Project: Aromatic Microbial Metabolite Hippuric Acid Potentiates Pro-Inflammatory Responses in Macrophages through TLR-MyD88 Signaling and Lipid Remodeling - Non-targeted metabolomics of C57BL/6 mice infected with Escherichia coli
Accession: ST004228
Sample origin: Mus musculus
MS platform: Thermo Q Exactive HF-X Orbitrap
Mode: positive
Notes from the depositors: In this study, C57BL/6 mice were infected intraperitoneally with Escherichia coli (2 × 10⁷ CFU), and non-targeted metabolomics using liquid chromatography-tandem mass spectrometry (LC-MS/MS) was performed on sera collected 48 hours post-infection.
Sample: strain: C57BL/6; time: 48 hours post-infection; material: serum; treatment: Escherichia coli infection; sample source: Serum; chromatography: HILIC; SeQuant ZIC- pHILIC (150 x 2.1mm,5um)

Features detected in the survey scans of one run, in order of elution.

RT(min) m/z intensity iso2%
7.14 116.0710 1.5e6 -
7.14 212.0700 4.8e5 -
7.14 205.0748 2.9e5 -
7.16 151.0970 4.6e6 -
7.16 212.0904 1.5e6 -
7.16 176.1286 1.5e6 -
7.16 352.1720 3.1e5 -
7.17 660.0224 5.0e5 -
7.17 274.0765 4.0e5 -
7.17 196.0973 3.9e5 -
7.17 99.0444 3.0e5 -
7.19 118.0757 5.5e5 -
7.21 114.0917 5.2e6 -
7.21 88.0760 3.6e6 -
7.21 118.0840 1.9e6 -
7.21 153.0762 8.1e5 -
7.21 126.0666 2.7e5 -
7.23 77.0915 2.8e6 -
7.23 84.0811 1.3e6 -
7.23 83.0606 1.1e6 -
7.23 162.0765 8.1e5 -
7.23 578.3289 5.6e5 -
7.23 238.0749 4.7e5 -
7.23 329.1747 4.5e5 -
7.23 236.1497 4.2e5 -
7.23 158.0817 3.8e5 -
7.23 183.1021 3.4e5 -
7.23 96.0811 3.0e5 -
7.23 219.1232 3.0e5 -
7.25 334.1865 2.4e6 -
7.25 137.0965 2.8e5 -
7.27 90.0553 3.9e6 -
7.27 160.0973 3.5e6 -
7.27 235.1658 1.2e6 -
7.27 123.0971 1.0e6 -
7.27 159.1133 7.8e5 -
7.27 212.0715 4.2e5 -
7.27 55.0546 3.8e5 -
7.27 212.0782 3.0e5 -
7.29 204.1236 6.2e6 -
